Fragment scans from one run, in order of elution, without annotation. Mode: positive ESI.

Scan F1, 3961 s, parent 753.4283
mass,I(rel) (%)
263.1380,1
279.3011,2
291.3410,3
339.9839,25
361.3351,43
362.4214,1
379.3155,100
392.3060,3
393.3825,3
622.7388,2
696.7624,3
697.6022,7
735.0872,7
736.2606,39

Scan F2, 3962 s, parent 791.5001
mass,I(rel) (%)
322.0470,26
323.0688,8
417.4305,22
418.5110,52
435.4802,49
436.5178,100
493.5008,3
605.6417,3
606.6713,2
607.7133,18
651.6838,4
773.9301,4
774.7216,12
775.5607,21

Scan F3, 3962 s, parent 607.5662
mass,I(rel) (%)
137.1206,12
151.1375,8
153.1814,3
165.1768,5
179.1847,4
193.2264,4
249.2757,22
267.2709,100
323.3501,7
325.3867,6
551.4556,8
588.7102,4
589.7117,10
590.7446,4

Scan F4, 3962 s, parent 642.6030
mass,I(rel) (%)
341.3336,100
369.3456,7
370.4045,4
427.4771,10
510.7546,4
511.7597,33
579.7855,7
586.6346,11
587.4474,4
606.9429,7
607.6674,95
608.7429,4
624.6734,40
625.6990,22

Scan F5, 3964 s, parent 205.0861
mass,I(rel) (%)
204.1737,64
205.1229,100
205.1552,63
205.1962,80

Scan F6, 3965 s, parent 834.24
mass,I(rel) (%)
149.0452,44
184.0737,100
185.0773,29
186.0784,19
221.0847,50
225.0434,22
239.0955,20
281.0513,35
283.0487,15
285.0101,22
299.0622,31
355.0707,79
356.0712,36
357.0686,47

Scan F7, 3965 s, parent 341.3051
mass,I(rel) (%)
95.0855,12
97.1011,6
103.0755,2
109.1013,9
111.1169,4
117.0912,1
123.1171,5
137.1328,2
149.1334,1
151.1487,1
249.2572,1
267.2691,2
285.2793,11
341.3058,100

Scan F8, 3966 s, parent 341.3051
mass,I(rel) (%)
81.0699,24
83.1059,16
95.0758,40
99.0921,4
109.1325,33
111.1025,26
123.0940,25
125.1274,9
135.1720,3
151.1318,8
249.2257,17
267.2503,64
285.3120,100
325.1008,4

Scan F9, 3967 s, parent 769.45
mass,I(rel) (%)
342.2226,12
393.4565,53
395.4807,36
467.4653,13
468.3446,32
495.4149,22
496.5280,23
580.7008,20
627.6179,13
628.7111,88
711.8922,22
750.8681,23
751.7825,100
752.5722,31

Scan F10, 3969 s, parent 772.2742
mass,I(rel) (%)
147.0659,8
149.0451,48
167.0556,9
184.0737,10
207.0328,13
209.0118,4
221.0848,100
225.0434,65
239.0953,40
281.0514,36
295.1034,26
299.0621,34
355.0707,11
369.1225,10

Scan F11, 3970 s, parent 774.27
mass,I(rel) (%)
149.0452,55
184.0737,42
207.0323,12
221.0849,100
222.0849,23
223.0816,25
225.0434,61
226.0435,16
227.0397,17
239.0953,39
281.0518,26
283.0489,13
295.1034,19
299.0623,26

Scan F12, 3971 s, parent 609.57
mass,I(rel) (%)
137.1227,17
151.1714,11
165.1693,8
179.2044,5
250.3002,21
267.2801,100
268.2778,92
269.2893,7
323.3766,6
324.3642,7
325.3537,5
326.3586,7
590.7741,36
591.7549,19

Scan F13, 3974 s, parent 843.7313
mass,I(rel) (%)
184.0493,100
658.7021,7
702.7224,2
719.7812,2
783.9072,2
784.8176,1
785.9471,1
825.7954,36

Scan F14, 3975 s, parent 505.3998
mass,I(rel) (%)
109.0964,5
125.1293,5
137.1239,11
193.2497,18
235.2867,11
277.3180,8
295.3658,7
375.4640,6
379.4645,11
393.4642,9
407.4745,7
417.3708,5
487.5829,100
488.5847,78

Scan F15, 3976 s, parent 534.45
mass,I(rel) (%)
97.1014,100
109.1016,72
123.1170,85
139.9423,53
146.1212,59
152.1181,55
206.8402,49
236.1580,59
268.2998,71
317.1096,59
346.3304,57

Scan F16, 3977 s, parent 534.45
mass,I(rel) (%)
268.2550,16
284.3278,5
296.3162,12
436.4716,7
447.5047,5
476.4143,11
478.7377,6
492.6942,7
498.5457,15
499.3271,8
506.5995,7
515.7112,15
516.5808,100
517.5356,40

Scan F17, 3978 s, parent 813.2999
mass,I(rel) (%)
184.0570,37
339.2848,4
392.3580,3
474.3640,18
475.4112,26
476.4970,6
477.4368,3
502.4403,4
503.4809,3
629.6136,35
672.8221,4
673.7151,100
795.8015,24
796.7769,11

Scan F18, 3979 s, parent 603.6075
mass,I(rel) (%)
95.0855,82
97.1011,53
109.1012,100
111.1168,44
113.0598,21
121.1014,29
123.1170,93
135.1171,28
137.1328,80
149.1328,23
151.1485,43
165.1642,30
179.1799,23
183.1382,29

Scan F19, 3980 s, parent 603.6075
mass,I(rel) (%)
379.4146,7
393.3803,8
407.3979,9
421.5123,10
435.4534,9
449.5086,9
463.4591,11
477.5003,11
491.5816,8
505.5211,9
519.5758,12
533.5707,7
567.6251,11
585.6248,100

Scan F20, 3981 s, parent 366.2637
mass,I(rel) (%)
93.0794,9
94.8595,12
95.0856,10
106.1348,12
146.8081,11
157.8964,10
197.0601,100
226.0529,11
263.8419,10
268.9041,10
300.7343,13
335.2734,12
349.9109,10
366.2679,28

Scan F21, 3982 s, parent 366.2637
mass,I(rel) (%)
88.1090,22
268.2626,25
279.2340,17
293.3026,16
296.2167,16
303.1777,12
306.0716,18
320.3053,24
322.4024,22
330.1530,16
331.3702,28
338.3481,14
348.3468,100
349.4225,94

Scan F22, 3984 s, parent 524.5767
mass,I(rel) (%)
314.3176,3
356.3939,6
370.4110,90
505.6947,7
507.5782,100

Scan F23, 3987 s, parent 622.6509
mass,I(rel) (%)
267.3038,37
310.3682,52
323.3976,95
324.3618,5
328.3843,16
338.3935,29
352.4273,8
356.4279,19
587.6771,6
592.9051,5
593.7499,17
603.7247,6
604.7632,100
605.7855,33

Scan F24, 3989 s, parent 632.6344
mass,I(rel) (%)
252.3132,3
264.2823,87
282.2636,8
368.4115,6
602.6531,17
614.6470,100

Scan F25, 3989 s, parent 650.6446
mass,I(rel) (%)
324.3850,3
338.3991,3
366.4170,5
590.8622,2
614.6696,2
632.7352,100
633.7165,26

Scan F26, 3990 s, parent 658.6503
mass,I(rel) (%)
252.2419,2
264.2584,64
264.9442,3
282.2752,6
292.2826,4
394.3847,3
436.4246,3
628.6685,16
640.6684,100
641.4648,3

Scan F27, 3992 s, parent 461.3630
mass,I(rel) (%)
83.1060,7
85.1171,44
99.1147,50
113.1453,11
141.1303,95
149.0825,19
155.1325,72
167.0578,7
289.1212,100
303.1787,82
307.1878,41
321.2107,37
443.4642,14
444.3260,3

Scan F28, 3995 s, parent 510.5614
mass,I(rel) (%)
254.3217,79
268.3343,25
282.3541,26
356.4410,34
493.6005,100

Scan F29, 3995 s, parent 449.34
mass,I(rel) (%)
85.0987,40
109.1047,6
137.1792,7
141.1487,100
142.1781,63
289.0840,52
290.3327,96
291.1871,77
307.0470,11
308.2025,28
309.2874,44
375.4377,8
431.3289,51
432.3483,10

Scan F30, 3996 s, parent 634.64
mass,I(rel) (%)
264.2963,27
265.2871,40
266.2821,14
282.3037,2
283.2827,3
284.2719,1
368.4063,1
369.3970,3
370.3958,2
603.6591,2
604.6900,15
614.7020,2
616.6360,100
617.4524,4

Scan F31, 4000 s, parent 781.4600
mass,I(rel) (%)
293.3495,2
339.9673,17
389.4236,45
406.0797,1
407.4091,100
762.7848,1
764.2698,22

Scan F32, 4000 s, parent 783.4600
mass,I(rel) (%)
339.9439,13
340.9926,13
342.0699,11
390.4182,31
391.4202,30
392.2354,5
407.3922,100
408.4424,44
409.4091,76
481.5815,4
723.5433,5
765.0072,8
765.9719,29
766.6013,22

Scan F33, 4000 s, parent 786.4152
mass,I(rel) (%)
95.0853,1
109.1009,1
125.0001,4
184.0737,100
185.0770,1
313.2743,9
339.2892,1
395.3525,6
474.3716,1
786.4152,11

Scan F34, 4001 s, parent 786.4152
mass,I(rel) (%)
184.0426,81
313.3532,11
390.4080,10
392.3342,57
395.3290,20
410.4352,10
448.4609,14
474.3954,100
476.4767,11
645.7112,15
699.6300,11
725.8181,12
767.8409,36
768.7711,59

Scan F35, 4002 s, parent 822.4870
mass,I(rel) (%)
184.0475,53
467.3772,36
495.4724,90
521.3922,59
523.4628,22
549.4645,100
577.5289,53
605.5767,93
681.7512,15
779.8848,26
787.8575,15
803.9024,19
804.8558,35
805.8181,17

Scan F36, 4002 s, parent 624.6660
mass,I(rel) (%)
97.1011,2
111.1169,1
267.2688,7
268.2723,6
296.3312,2
300.3266,20
323.3316,5
324.3352,6
328.3576,1
352.3947,2
356.3895,27
605.6440,1
606.6561,3
624.6649,100

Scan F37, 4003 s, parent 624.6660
mass,I(rel) (%)
267.2654,16
268.2630,13
300.3232,57
301.3138,5
323.3401,18
324.3434,21
325.3334,3
328.3669,4
338.3972,4
356.3904,100
357.3814,8
605.7131,7
606.6909,18
607.6411,4

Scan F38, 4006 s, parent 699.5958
mass,I(rel) (%)
251.2951,1
253.2403,1
269.3260,5
339.2413,1
357.2741,45
375.2790,16
385.3030,2
411.3551,2
429.3255,100
430.0126,3
447.3033,3
681.6006,43

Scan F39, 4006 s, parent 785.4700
mass,I(rel) (%)
184.0794,21
294.3158,14
342.0870,29
343.0102,25
389.4373,25
390.4802,59
391.4493,100
392.3791,32
407.4534,59
725.7947,21
727.8307,15
766.9231,47
767.8783,53
768.6085,63

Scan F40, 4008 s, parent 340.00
mass,I(rel) (%)
91.0086,5
104.0165,8
105.0244,4
118.9917,3
121.0194,7
124.0231,5
130.9917,72
168.9888,4
196.9836,23
216.9896,4
218.9855,9
230.0217,5
263.0118,7
276.0434,100

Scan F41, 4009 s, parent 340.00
mass,I(rel) (%)
104.1322,12
131.0646,3
169.2176,2
197.0782,6
212.1784,3
217.0954,4
219.0835,10
254.2739,3
263.1285,24
267.1742,3
269.2869,3
276.1793,100
283.1305,5
305.3108,2

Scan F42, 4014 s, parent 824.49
mass,I(rel) (%)
184.0568,49
495.4819,16
524.5222,13
537.7114,16
551.6920,67
579.7186,100
607.7266,15
639.6788,19
683.9117,17
754.9009,18
765.6990,40
806.0834,33
806.9753,54
807.7677,20

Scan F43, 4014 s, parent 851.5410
mass,I(rel) (%)
184.0619,31
311.2777,20
340.3017,14
490.5342,26
491.4799,35
770.8914,16
794.0034,20
795.7674,97
815.8578,15
816.7618,16
832.8898,25
833.8797,100
834.6936,100
842.7374,14

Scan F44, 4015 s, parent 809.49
mass,I(rel) (%)
184.0569,78
363.2316,22
419.2805,29
524.4762,18
535.5273,22
667.7808,50
668.6994,57
749.5666,28
750.6169,21
752.7137,17
753.6465,97
790.8033,59
791.8373,100
792.7448,30

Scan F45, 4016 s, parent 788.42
mass,I(rel) (%)
184.0571,100
185.0685,5
503.4578,3
504.6791,3
729.8128,8
731.0663,4
752.0374,3
769.9070,27
770.9124,23
771.8824,3
779.4021,5

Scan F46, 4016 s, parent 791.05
mass,I(rel) (%)
109.1014,1
121.0283,7
124.9995,1
184.0737,100
185.0771,11
186.0778,5
259.1913,1
339.2913,2
341.3072,1
516.8185,1
576.5740,2
605.5512,25
649.5215,3
670.0179,1

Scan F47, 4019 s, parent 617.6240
mass,I(rel) (%)
95.0855,65
97.1012,41
109.1013,100
111.1169,33
113.0599,77
123.0808,28
123.1170,94
127.0756,23
137.0965,33
137.1328,78
151.1485,56
155.1071,41
165.1642,30
617.6248,67

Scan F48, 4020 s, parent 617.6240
mass,I(rel) (%)
267.2247,9
281.2223,9
309.2539,10
323.2757,10
337.2907,9
351.3070,11
365.2683,11
379.3804,9
393.3962,10
407.3762,12
449.4394,9
477.4018,10
581.6168,10
599.5926,100

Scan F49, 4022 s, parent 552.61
mass,I(rel) (%)
270.2772,4
272.3252,7
284.3420,30
285.3372,33
286.3471,8
296.3614,63
300.3493,29
301.3447,4
314.3492,34
352.3878,6
496.3918,7
533.7252,12
534.6654,100
535.6558,38

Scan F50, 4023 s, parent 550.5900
mass,I(rel) (%)
284.3436,100
294.3303,3
298.3415,4
312.3828,5
326.3886,2
340.4062,2
350.4016,2
531.7117,3
532.6754,22
533.6677,5

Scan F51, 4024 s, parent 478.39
mass,I(rel) (%)
123.1064,8
167.9991,10
207.1303,11
238.2199,8
336.4146,16
362.3884,8
420.4990,20
433.4077,43
442.7546,14
447.4403,8
448.4258,11
459.7590,33
460.4850,100
461.3165,37

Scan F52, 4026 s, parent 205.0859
mass,I(rel) (%)
142.8494,62
145.1120,86
164.2083,80
205.0844,100

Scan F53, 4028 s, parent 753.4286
mass,I(rel) (%)
339.9592,25
361.3673,41
364.3653,6
365.2209,4
379.3463,100
392.2519,14
393.3804,12
655.7577,5
695.7484,5
696.6135,26
697.5765,16
734.8661,27
735.7664,32
736.4424,31

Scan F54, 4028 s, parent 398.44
mass,I(rel) (%)
100.1119,2
114.1279,2
198.2219,2
226.2529,2
282.3158,2
296.3318,3
310.3475,100
311.3559,4
312.3634,9
328.3579,77
338.3789,9
354.4106,4
356.3890,2
398.4365,66

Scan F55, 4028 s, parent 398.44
mass,I(rel) (%)
268.2993,1
282.3152,1
296.3629,3
300.2942,2
311.3441,100
312.3498,7
328.3484,93
338.3685,17
339.3649,2
354.3881,5
380.4540,4

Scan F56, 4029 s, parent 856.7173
mass,I(rel) (%)
184.0624,100
592.5624,2
599.5584,6
600.6302,8
671.6505,2
715.7411,26
791.6339,4
796.8594,2
797.8534,2
813.8247,2
821.0213,2
821.8503,2
837.9619,7
838.8994,14

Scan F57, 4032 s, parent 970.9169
mass,I(rel) (%)
355.2900,19
439.4384,13
467.3582,37
613.7607,15
687.6317,10
688.6328,15
842.9514,10
911.0938,23
911.9014,18
925.0037,12
934.9720,24
952.9553,100
953.8337,23
962.0716,23

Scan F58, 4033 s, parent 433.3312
mass,I(rel) (%)
127.1075,80
137.1453,4
141.1189,82
149.1255,26
275.1012,88
289.1428,100
293.2672,36
307.1914,32
321.0482,3
323.0748,4
375.3842,3
377.4165,3
415.4413,26
416.2838,9

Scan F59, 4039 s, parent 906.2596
mass,I(rel) (%)
149.0452,18
184.0738,100
221.0849,29
225.0435,16
239.0954,10
281.0516,17
285.0103,12
299.0624,17
341.0186,29
355.0708,39
359.0292,27
400.9855,7
415.0377,8
429.0897,11

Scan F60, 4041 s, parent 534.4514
mass,I(rel) (%)
123.1549,5
277.2904,5
366.3295,8
434.4942,6
460.5511,5
464.5259,6
474.9734,5
478.6975,6
498.5792,5
504.5956,23
506.6523,8
515.7154,12
516.6229,100
517.5195,33

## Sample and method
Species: Homo sapiens
MS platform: LTQ Orbitrap Velos
Study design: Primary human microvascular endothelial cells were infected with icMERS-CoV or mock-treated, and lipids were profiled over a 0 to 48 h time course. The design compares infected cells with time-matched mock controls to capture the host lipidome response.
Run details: method: lipidomics, positive mode, HSS T3 column, LTQ Orbitrap Velos; extract: MPLEx chloroform phase (lipids); material: primary human microvascular endothelial cells; treatment: mock infection; time: 36 h
Title: Primary human microvascular endothelial cells lipidome response to an icMERS (GNPS)
Repository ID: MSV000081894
